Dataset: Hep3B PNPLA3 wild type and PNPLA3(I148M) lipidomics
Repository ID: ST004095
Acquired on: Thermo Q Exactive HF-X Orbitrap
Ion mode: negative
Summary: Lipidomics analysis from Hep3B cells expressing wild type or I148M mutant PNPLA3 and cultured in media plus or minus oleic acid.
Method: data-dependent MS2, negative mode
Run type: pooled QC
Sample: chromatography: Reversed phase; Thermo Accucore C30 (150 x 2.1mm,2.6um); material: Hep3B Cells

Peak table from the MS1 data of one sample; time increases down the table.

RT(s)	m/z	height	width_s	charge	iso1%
1055	938.687	1.4e4	13	-	-
1056	678.641	1.1e5	4	1	46
1056	747.628	2.0e4	2	-	-
1058	207.931	1.5e4	1	-	-
1058	763.604	1.4e4	10	-	-
1058	706.636	4.6e4	4	1	48
1058	774.622	3.2e4	4	1	57
1058	815.639	1.9e4	7	-	-
1059	852.649	4.2e4	5	1	63
1060	814.639	3.2e4	7	-	-
1061	866.664	2.4e4	21	-	-
1061	762.599	2.8e4	20	-	-
1061	784.623	2.6e4	6	1	62
1061	214.589	1.7e4	6	2	34
1061	834.628	1.6e4	3	1	56
1062	737.641	1.8e4	5	1	60
1062	710.622	3.5e4	5	-	-
1062	711.626	2.6e4	4	1	55
1062	747.614	2.6e4	15	-	-
1062	737.581	1.7e4	20	-	-
1063	790.645	2.4e4	4	-	-
1063	214.586	1.8e4	1	-	-
1063	1085.779	1.6e4	7	-	-
1063	214.590	1.5e4	2	-	-
1064	720.613	3.7e4	4	1	42
1064	652.625	7.5e4	4	1	48
1065	694.636	6.7e4	4	-	-
1065	762.625	2.9e4	4	1	60
1066	843.593	2.2e4	15	-	-
1066	682.636	2.3e4	5	-	-
1066	985.748	1.4e4	8	-	-
1067	750.624	1.7e4	4	-	-
1067	860.593	2.0e4	31	-	-
1069	1011.764	6.4e4	8	1	69
1073	214.589	3.1e4	2	-	-
1073	214.134	1.6e4	3	-	-
1073	232.930	1.4e4	3	-	-
1073	306.919	1.4e4	6	-	-
1073	697.645	7.9e4	4	-	-
1073	855.667	2.5e4	6	-	-
1073	496.481	1.7e4	4	-	-
1074	689.331	1.9e4	3	-	-
1074	700.001	1.5e4	3	-	-
1074	742.612	2.8e4	3	-	-
1074	248.953	1.8e4	5	-	-
1074	581.527	1.5e4	3	-	-
1074	747.630	5.2e4	3	-	-
1074	329.032	2.4e4	4	-	-
1074	218.877	2.2e4	53	-	-
1075	854.664	4.4e4	6	-	-
1075	302.830	2.6e4	4	-	-
1075	780.672	1.8e4	4	-	-
1075	668.612	1.7e4	5	-	-
1075	852.649	1.7e4	3	-	-
1075	332.922	1.5e4	6	-	-
1075	808.613	9.5e4	5	1	73
1075	214.592	4.4e4	2	-	-
1075	874.711	4.3e4	13	-	-
1075	299.919	4.3e4	3	-	-
1075	219.878	3.4e4	132	-	-
1075	202.939	2.5e4	18	-	-
1075	238.932	2.1e4	72	-	-
1075	248.972	1.8e4	3	-	-
1075	694.296	1.7e4	3	-	-
1075	294.952	1.7e4	3	-	-
1075	831.659	1.6e4	5	-	-
1075	862.615	1.5e4	2	-	-
1075	234.929	2.3e4	6	-	-
1075	214.134	1.6e4	3	-	-
1076	204.940	3.7e4	80	-	-
1076	794.631	2.7e4	6	-	-
1076	524.513	1.6e4	7	-	-
1076	397.368	1.6e4	2	-	-
1076	230.931	2.1e4	7	-	-
1076	698.647	1.7e4	4	-	-
1076	884.720	1.1e5	4	1	59
1076	873.707	7.2e4	13	-	-
1076	224.880	3.0e4	4	-	-
1076	769.571	1.4e4	3	-	-
1076	219.175	1.4e4	7	-	-
1076	316.948	6.5e4	85	-	-
1076	222.878	4.9e4	151	-	-
1076	228.905	2.1e4	4	-	-
1076	343.995	1.7e4	2	-	-
1076	452.923	3.1e4	44	-	-
1076	1065.994	1.9e4	3	-	-
1076	306.919	1.5e4	3	-	-
1076	400.909	1.4e4	3	-	-
1076	308.998	1.6e4	2	-	-
1076	952.707	1.6e4	3	1	78
1077	214.587	2.5e4	5	-	-
1079	866.665	1.4e4	2	-	-
1079	843.592	1.8e4	27	-	-
1082	802.633	1.4e4	4	-	-
1083	763.604	1.8e4	29	-	-
1085	1095.853	1.4e4	17	-	-
1086	830.656	4.2e4	5	-	-
1086	788.639	2.1e4	4	1	46
1086	720.651	3.5e4	4	1	45
1087	776.639	1.9e4	4	-	-
1087	708.652	2.5e4	5	-	-
1087	1345.908	1.5e4	6	1	39
1088	860.591	2.3e4	26	-	-
1088	762.600	3.1e4	47	-	-
1089	1343.901	3.5e4	9	1	84
1091	764.639	2.1e4	4	1	56
1091	697.655	1.9e4	4	-	-
1092	666.641	3.0e4	3	-	-
1092	696.651	4.0e4	4	-	-
1093	878.665	1.4e4	4	1	61
1093	1369.917	1.3e5	9	1	86
1093	736.585	2.6e4	49	-	-
1093	859.589	3.4e4	71	-	-
1094	1372.927	1.6e4	8	-	-
1094	1419.931	3.4e4	11	-	-
1094	1420.936	3.1e4	8	-	-
1097	720.590	1.4e4	9	-	-
1099	1417.914	2.0e4	5	1	97
1099	1446.951	4.8e4	8	-	-
1100	1445.947	4.9e4	11	-	-
1100	1398.942	3.7e4	7	-	-
1100	698.623	1.5e4	3	-	-
1100	1447.955	2.5e4	7	-	-
1100	697.463	1.8e4	7	2	85
1101	776.639	4.6e4	4	1	67
1101	708.651	9.8e4	5	1	55
1101	830.592	1.4e4	5	-	-
1102	214.587	1.5e4	2	-	-
1103	696.651	3.0e4	4	1	46
1103	942.717	1.8e4	14	-	-
1104	226.965	1.4e4	4	-	-
1104	1424.957	4.3e4	7	-	-
1104	710.471	2.2e4	6	-	-
1105	1443.930	3.0e4	4	-	-
1105	710.973	2.1e4	7	2	76
1105	888.726	3.8e4	18	-	-
1106	1444.934	1.9e4	6	-	-
1106	1471.963	3.6e4	14	1	94
1106	706.672	2.3e4	4	1	51
1106	1065.810	1.6e4	4	-	-
1107	887.723	6.7e4	17	-	-
1109	1039.795	5.8e4	5	1	68
1109	368.961	1.5e4	25	-	-
1109	1384.935	3.1e4	7	1	43
1110	1013.779	1.6e4	7	1	72
1110	889.729	1.5e4	11	-	-
1110	1383.932	3.7e4	7	-	-
1111	1450.973	2.6e4	8	-	-
1112	723.981	1.5e4	5	-	-
1112	302.829	1.7e4	1	-	-
1112	537.525	4.7e4	49	-	-
1113	1469.945	1.4e4	7	1	84
1113	723.479	1.4e4	6	1	62
1115	302.832	1.8e4	2	-	-
1115	1410.952	3.9e4	8	-	-
1115	917.705	1.8e4	22	-	-
1116	1411.956	2.5e4	6	-	-
1116	1346.921	2.2e4	9	-	-
1116	1409.949	4.5e4	8	-	-
1116	748.645	3.9e4	3	1	58
1117	715.613	1.8e4	5	-	-
1117	916.702	3.1e4	16	-	-
1118	1345.917	3.0e4	9	-	-
1118	214.585	1.4e4	2	-	-
1119	334.997	1.5e4	7	-	-
1119	302.833	1.5e4	6	-	-
1119	302.827	1.4e4	3	-	-
1119	737.581	1.9e4	7	-	-
1120	790.655	6.2e4	5	-	-
1120	1497.977	2.2e4	6	1	84
1120	712.639	1.7e4	4	-	-
1120	791.658	4.2e4	4	-	-
1120	1437.970	2.0e4	6	-	-
1121	1435.965	3.6e4	7	-	-
1121	1374.942	2.4e4	7	-	-
1121	676.662	1.5e4	3	-	-
1122	1436.969	3.4e4	6	-	-
1122	698.973	2.9e4	8	-	-
1122	214.588	2.2e4	4	-	-
1122	1401.960	1.9e4	10	-	-
1123	698.471	3.8e4	5	-	-
1123	891.689	1.5e4	15	-	-
1124	538.529	2.2e4	39	-	-
1124	1400.958	6.7e4	8	-	-
1124	890.686	2.3e4	14	-	-
1125	1419.930	4.0e4	6	1	79
1126	300.067	1.7e4	7	-	-
1126	1011.812	1.7e4	19	-	-
1127	302.828	1.5e4	2	-	-
1127	241.996	1.5e4	3	-	-
1128	1499.992	1.5e4	6	-	-
1128	1445.946	5.3e4	8	-	-
1128	711.981	5.1e4	7	-	-
1128	233.930	2.9e4	77	-	-
1129	1446.950	5.2e4	7	-	-
1129	1514.937	1.7e4	8	-	-
1129	1426.973	1.1e5	8	1	30
1129	302.832	2.3e4	2	-	-
1129	815.604	2.3e4	3	-	-
1129	1474.983	8.0e4	8	-	-
1129	711.479	4.4e4	8	1	44
1130	1476.988	1.8e4	10	-	-
1130	1473.979	8.8e4	10	-	-
1131	326.972	2.1e4	18	-	-
1131	834.756	2.1e4	4	1	70
1131	1513.933	1.8e4	8	-	-
1131	226.995	1.4e4	9	-	-
1131	214.588	1.9e4	5	-	-
1132	207.088	1.6e4	12	-	-
1133	856.680	2.0e4	4	-	-
1133	724.989	3.5e4	6	-	-
1134	214.592	2.5e4	10	-	-
1134	724.487	3.6e4	8	-	-
1134	1385.948	3.3e4	10	1	95
1134	601.523	1.5e4	14	-	-
1135	1471.961	3.2e4	7	1	105
1136	215.128	1.4e4	7	-	-
1137	202.939	2.1e4	27	-	-
1137	212.910	5.2e4	77	-	-
1137	552.544	2.0e4	39	-	-
1137	725.490	2.1e4	6	-	-
1137	206.942	1.4e4	18	-	-
1138	1411.963	7.6e4	8	1	91
1138	236.930	3.2e4	116	-	-
1139	777.634	1.5e4	6	-	-
1140	302.831	1.8e4	2	-	-
1141	1479.005	1.6e4	8	-	-
1141	1475.994	7.8e4	9	1	97
1141	368.961	1.5e4	14	-	-
1143	551.541	4.4e4	62	-	-
1143	1437.979	7.4e4	7	1	78
1143	1347.931	1.5e4	10	1	105
1144	302.827	1.9e4	6	-	-
1144	214.599	1.6e4	4	-	-
1145	1373.948	7.7e4	10	1	77
1146	699.479	2.0e4	8	-	-
1146	1422.950	2.4e4	9	-	-
1146	402.984	1.4e4	37	-	-
1147	846.755	2.4e4	8	-	-
1147	214.595	2.4e4	2	-	-
1147	820.741	2.5e4	4	-	-
1147	699.981	2.1e4	2	-	-
1147	1421.945	2.5e4	12	-	-
1147	232.930	1.5e4	3	-	-
1148	822.755	3.3e4	3	1	45
1148	214.593	2.6e4	3	-	-
1148	482.466	1.7e4	15	-	-
1149	219.175	1.5e4	19	-	-
1149	848.771	9.2e4	4	1	62
1150	332.922	1.6e4	8	-	-
1150	227.981	2.4e4	17	-	-
1150	1583.935	1.4e4	5	-	-
1150	712.487	4.2e4	7	2	84
1150	1447.961	5.1e4	9	-	-
1150	1516.951	1.7e4	7	-	-
1150	556.502	1.7e4	14	-	-
1151	290.865	1.4e4	6	-	-
1151	214.590	2.6e4	4	-	-
1151	1448.965	5.0e4	8	-	-
1151	1515.948	1.8e4	5	-	-
1151	715.614	1.6e4	2	-	-
1151	302.832	2.5e4	2	-	-
1151	713.490	1.7e4	8	-	-
1152	214.596	2.8e4	4	-	-
1152	499.435	3.8e4	6	1	25
1153	299.919	7.0e4	18	-	-
1153	209.004	1.6e4	28	-	-
1154	601.523	1.4e4	6	-	-
1154	610.562	1.5e4	21	-	-
1154	431.087	1.4e4	11	-	-
1154	639.594	1.6e4	8	-	-
1154	302.829	1.7e4	7	-	-
1155	1456.006	3.0e4	5	-	-
1155	725.495	3.0e4	10	-	-
1156	725.997	2.6e4	3	2	60
1156	1473.977	5.2e4	7	1	79
1156	1541.963	1.5e4	9	1	122
1156	206.942	1.4e4	7	-	-
1157	555.499	3.5e4	35	-	-
1157	583.531	2.8e4	31	-	-
1157	214.597	3.0e4	5	-	-
1157	629.555	1.7e4	17	-	-
1158	708.688	2.8e4	4	-	-
1158	1294.126	2.3e4	2	1	66
1158	513.452	1.6e4	14	-	-
1158	528.470	1.8e4	13	-	-
1158	1387.962	1.8e4	7	-	-
1159	709.691	1.6e4	4	-	-
1159	565.556	5.7e4	43	-	-
1160	584.533	1.4e4	8	-	-
1160	566.560	2.9e4	30	-	-
1161	1413.979	4.5e4	9	-	-
1161	348.954	2.3e4	19	-	-
1162	1479.013	4.7e4	9	-	-
1162	1414.983	4.1e4	10	-	-
1162	334.997	1.4e4	7	-	-
1163	1440.998	5.5e4	9	-	-
1163	1478.009	4.8e4	9	-	-
1163	584.533	1.5e4	2	-	-
1164	1415.986	2.1e4	9	-	-
1164	1442.000	2.8e4	8	-	-
1164	1480.016	2.7e4	6	-	-
1164	302.832	1.8e4	2	-	-
1165	1439.995	6.4e4	8	-	-
1165	848.771	1.6e4	6	-	-
1166	805.580	1.5e4	19	-	-
1167	822.756	1.8e4	2	-	-
1167	214.599	2.3e4	5	-	-
1168	1466.007	1.5e4	7	1	99
1170	1376.967	3.8e4	9	-	-
1170	1593.379	2.1e4	4	-	-
1170	302.829	2.0e4	3	-	-
1171	1013.826	1.7e4	27	-	-
1171	1377.969	2.0e4	6	-	-
1171	1403.985	5.5e4	8	-	-
1171	1375.963	4.9e4	8	-	-
1171	1592.375	1.6e4	4	-	-
1171	228.905	2.1e4	8	-	-
1172	627.593	1.7e4	25	-	-
1173	995.876	5.0e4	4	1	65
1173	1404.989	1.9e4	10	-	-
1173	1401.978	1.3e5	12	1	92
1174	713.996	1.4e4	8	-	-
1174	726.502	1.7e4	6	-	-
1174	715.613	1.5e4	9	-	-
1174	1431.005	4.8e4	11	1	32
1174	302.832	2.0e4	4	-	-
1175	214.597	2.8e4	8	-	-
1175	214.134	1.5e4	48	-	-
1175	713.495	2.1e4	7	-	-
1176	1476.995	2.3e4	8	-	-
1176	727.004	1.7e4	3	-	-
1176	1458.023	1.6e4	7	-	-
1177	601.523	1.5e4	10	-	-
1177	1475.992	2.9e4	6	-	-
1177	206.988	1.7e4	14	-	-
1178	214.595	2.4e4	2	-	-
1178	541.483	1.4e4	12	-	-
1178	226.994	1.4e4	5	-	-
1178	1457.020	4.7e4	11	-	-
1178	308.998	1.9e4	68	-	-
1179	302.826	1.5e4	2	-	-
1181	280.967	2.2e4	13	-	-
1181	298.957	2.2e4	6	-	-
1181	214.592	1.4e4	2	-	-
1181	239.990	1.7e4	2	-	-
1182	1482.031	1.5e4	8	-	-
1182	848.771	8.3e4	3	1	68
1182	579.572	4.2e4	53	-	-
1182	1480.023	3.4e4	8	-	-
1182	221.999	1.6e4	7	-	-
1182	847.703	2.6e4	3	1	47
1183	1481.027	2.9e4	7	-	-
1183	262.976	2.1e4	19	-	-
1183	873.719	2.7e4	5	1	58
1184	580.575	2.1e4	10	-	-
1184	876.802	1.7e4	4	1	65
1184	226.965	1.5e4	8	-	-
1184	1416.997	1.8e4	8	1	49
1184	874.787	2.0e4	4	1	48
1185	1443.014	3.1e4	9	-	-
1185	1415.994	2.3e4	9	-	-
1185	302.832	2.3e4	3	-	-
1185	1442.010	3.7e4	8	-	-
1186	949.750	4.3e4	3	-	-
1187	1444.016	1.7e4	8	-	-
1187	923.735	1.7e4	4	1	83
1187	950.753	2.2e4	3	-	-
1188	214.595	2.2e4	2	-	-
1188	294.982	5.2e4	163	-	-
1189	250.964	1.6e4	16	-	-
1189	1294.126	3.3e4	4	1	96
1189	213.982	1.4e4	2	-	-
1191	368.961	2.9e4	14	-	-
1192	214.598	2.2e4	5	-	-
1193	212.910	2.5e4	8	-	-
1193	452.922	2.1e4	8	-	-
1194	813.598	2.3e4	6	1	66
1194	735.582	1.7e4	6	1	56
1195	302.832	2.1e4	1	-	-
1197	486.997	1.7e4	10	-	-
1197	215.128	1.5e4	1	-	-
1197	214.606	2.6e4	3	-	-
1197	1377.978	2.2e4	4	1	100
1198	1011.871	2.1e4	7	1	80
1198	531.408	1.8e4	2	-	-
1198	714.623	1.8e4	2	-	-
1198	232.986	3.6e4	71	-	-
1198	609.559	3.5e4	37	-	-
1198	1433.021	2.8e4	6	-	-
1198	713.620	2.2e4	10	-	-
1198	1365.974	1.8e4	7	-	-
1198	1479.011	1.5e4	10	-	-
1198	248.972	2.3e4	26	-	-
1198	211.046	1.6e4	3	-	-
1199	949.750	9.3e4	3	1	73
1199	1480.023	2.7e4	7	-	-
1199	685.617	1.4e4	4	-	-
1199	1481.028	2.4e4	5	1	108
1199	637.592	1.5e4	6	-	-
